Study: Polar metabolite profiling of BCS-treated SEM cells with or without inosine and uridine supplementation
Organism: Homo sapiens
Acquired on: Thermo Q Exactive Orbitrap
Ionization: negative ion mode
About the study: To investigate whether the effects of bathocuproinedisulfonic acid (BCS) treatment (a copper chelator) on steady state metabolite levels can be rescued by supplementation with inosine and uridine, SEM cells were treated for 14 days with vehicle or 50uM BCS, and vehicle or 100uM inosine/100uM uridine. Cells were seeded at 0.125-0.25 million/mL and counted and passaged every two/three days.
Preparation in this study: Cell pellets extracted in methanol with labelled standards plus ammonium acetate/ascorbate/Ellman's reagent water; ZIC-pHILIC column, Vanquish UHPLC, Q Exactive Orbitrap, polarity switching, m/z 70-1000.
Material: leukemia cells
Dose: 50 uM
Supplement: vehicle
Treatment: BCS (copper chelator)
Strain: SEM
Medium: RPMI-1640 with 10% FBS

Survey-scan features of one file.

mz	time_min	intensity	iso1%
779.962	15.66	1.4e5	-
193.025	15.66	2.7e4	-
185.970	15.66	2.5e4	-
112.939	15.66	2.4e4	-
329.925	15.66	2.1e4	-
155.011	15.66	2.1e4	-
352.014	15.66	2.0e4	-
234.922	15.66	1.9e4	-
80.965	15.68	6.1e5	-
389.475	15.68	1.6e5	33
265.148	15.68	4.8e4	-
127.042	15.68	2.5e4	-
365.975	15.68	2.4e4	-
111.010	15.70	4.3e5	-
501.216	15.70	3.3e4	-
201.005	15.70	2.6e4	-
260.918	15.70	2.1e4	-
138.021	15.74	4.7e5	-
127.005	15.74	4.4e5	-
277.943	15.74	1.9e5	-
390.474	15.74	3.5e4	-
247.987	15.74	3.0e4	-
309.985	15.74	2.4e4	-
394.755	15.74	2.4e4	-
327.181	15.74	2.3e4	-
261.061	15.74	2.1e4	-
103.041	15.74	1.9e4	-
363.977	15.76	2.1e5	-
197.997	15.76	2.6e4	-
288.975	15.76	2.2e4	-
287.004	15.76	2.1e4	-
368.056	15.78	3.3e4	-
297.883	15.78	2.2e4	-
334.998	15.78	1.9e4	-
199.098	15.78	1.8e4	-
117.021	15.80	3.3e5	-
499.149	15.80	3.5e4	-
130.089	15.80	2.2e4	-
166.045	15.80	2.0e4	-
90.028	15.80	1.8e4	-
145.016	15.82	4.5e5	-
405.031	15.82	1.0e5	-
791.944	15.82	3.3e4	-
210.034	15.82	2.2e4	-
77.970	15.82	2.1e4	-
277.145	15.82	1.9e4	-
213.187	15.82	1.9e4	-
417.031	15.82	1.9e4	-
207.013	15.84	3.1e4	-
170.997	15.84	2.6e4	-
136.005	15.84	2.6e4	-
127.053	15.84	1.7e4	-
358.881	15.86	2.7e4	-
153.993	15.86	2.7e4	-
364.981	15.86	2.5e4	-
335.902	15.86	2.0e4	-
169.099	15.86	1.9e4	-
336.328	15.86	1.9e4	-
123.021	15.86	1.8e4	-
135.031	15.88	1.4e6	-
89.024	15.88	4.2e5	-
570.998	15.88	1.2e5	-
395.000	15.88	3.6e4	-
353.975	15.88	2.0e4	-
450.949	15.88	1.8e4	-
382.991	15.90	5.3e4	-
175.018	15.90	4.2e4	-
468.959	15.90	3.0e4	-
276.901	15.90	2.4e4	-
339.057	15.90	2.3e4	-
458.909	15.90	2.1e4	-
361.041	15.90	1.9e4	-
269.249	15.90	1.8e4	-
138.021	15.92	4.6e5	-
607.938	15.92	2.6e4	-
219.042	15.92	2.5e4	-
337.998	15.92	2.0e4	-
203.057	15.92	1.9e4	-
277.056	15.94	2.5e4	-
199.955	15.94	2.5e4	-
211.019	15.94	2.1e4	-
276.017	15.94	2.0e4	-
259.046	15.94	1.9e4	-
228.161	15.96	1.8e4	-
381.988	15.98	3.5e5	-
330.980	15.98	2.9e4	-
197.997	15.98	2.5e4	-
136.941	15.98	2.2e4	-
313.164	15.98	1.8e4	-
572.001	16.00	3.5e4	-
168.083	16.00	2.4e4	-
234.933	16.00	1.8e4	-
142.052	16.00	1.7e4	-
398.967	16.02	3.0e4	-
372.958	16.02	2.6e4	-
194.953	16.02	1.8e4	-
336.898	16.04	7.1e4	-
127.078	16.04	2.2e4	-
118.024	16.04	1.7e4	-
89.024	16.06	4.2e5	-
99.009	16.06	4.0e5	-
392.864	16.06	3.2e4	-
253.002	16.06	3.0e4	-
269.212	16.06	2.5e4	-
155.073	16.06	2.0e4	-
360.971	16.06	1.9e4	-
533.059	16.08	6.1e4	-
199.026	16.08	3.0e4	-
485.134	16.08	2.8e4	-
222.983	16.08	2.7e4	-
297.917	16.08	2.4e4	-
175.087	16.08	2.2e4	-
131.073	16.08	2.1e4	-
532.062	16.10	2.3e4	-
391.982	16.10	2.1e4	-
183.001	16.10	2.1e4	-
178.935	16.12	2.0e4	-
199.098	16.12	1.9e4	-
337.898	16.12	1.8e4	-
284.974	16.14	2.2e4	-
274.950	16.14	1.9e4	-
99.009	16.16	3.8e5	-
134.962	16.16	3.4e4	-
214.072	16.16	1.7e4	-
333.019	16.18	2.5e4	-
134.917	16.18	2.4e4	-
420.855	16.18	2.4e4	-
174.909	16.18	2.1e4	-
112.990	16.20	1.8e5	-
276.932	16.20	2.8e4	-
288.909	16.20	1.7e4	-
261.966	16.22	8.6e4	-
197.996	16.22	2.3e4	-
174.948	16.22	2.0e4	-
139.053	16.22	2.0e4	-
550.919	16.24	3.6e4	-
261.062	16.24	2.0e4	-
167.059	16.24	1.7e4	-
205.000	16.26	1.9e4	-
369.988	16.28	1.0e5	-
527.957	16.28	2.4e4	-
334.998	16.28	1.9e4	-
99.045	16.28	1.8e4	-
188.021	16.28	1.8e4	-
126.987	16.28	1.7e4	-
145.985	16.28	1.7e4	-
80.965	16.30	5.7e5	-
456.940	16.30	2.7e4	-
360.888	16.30	2.3e4	-
241.218	16.30	2.2e4	-
376.861	16.30	2.2e4	-
380.863	16.30	2.1e4	-
260.918	16.30	1.9e4	-
102.020	16.30	1.9e4	-
250.948	16.32	8.8e4	-
430.864	16.32	2.7e4	-
372.958	16.32	2.4e4	-
406.903	16.34	1.2e5	-
193.025	16.34	2.0e4	-
487.200	16.34	1.9e4	-
337.041	16.34	1.8e4	-
176.934	16.37	2.4e4	-
126.906	16.37	1.8e4	-
175.018	16.39	3.6e4	-
407.902	16.41	3.1e4	-
334.003	16.41	2.7e4	-
189.041	16.41	2.1e4	-
132.032	16.41	1.9e4	-
104.036	16.41	1.8e4	-
135.031	16.43	1.4e6	-
80.965	16.43	6.1e5	-
89.024	16.43	4.0e5	-
339.057	16.43	2.3e4	-
150.003	16.43	1.9e4	-
204.031	16.43	1.8e4	-
165.032	16.43	1.8e4	-
138.021	16.45	4.9e5	-
145.016	16.45	4.3e5	-
112.990	16.45	2.1e5	-
155.000	16.45	1.6e5	-
137.045	16.45	2.0e4	-
328.925	16.47	1.3e5	-
158.977	16.47	1.1e5	-
425.971	16.47	1.0e5	-
332.897	16.47	2.3e4	-
401.960	16.49	3.8e5	13
283.962	16.49	4.7e4	-
238.892	16.49	2.8e4	-
335.902	16.49	2.2e4	-
169.099	16.49	2.0e4	-
370.944	16.49	1.9e4	-
206.031	16.51	2.5e4	-
260.918	16.51	2.1e4	-
442.963	16.53	4.4e4	-
399.021	16.53	4.2e4	-
121.001	16.53	1.9e4	-
310.902	16.55	4.7e4	-
527.957	16.55	2.2e4	-
240.871	16.55	2.0e4	-
224.916	16.55	1.8e4	-
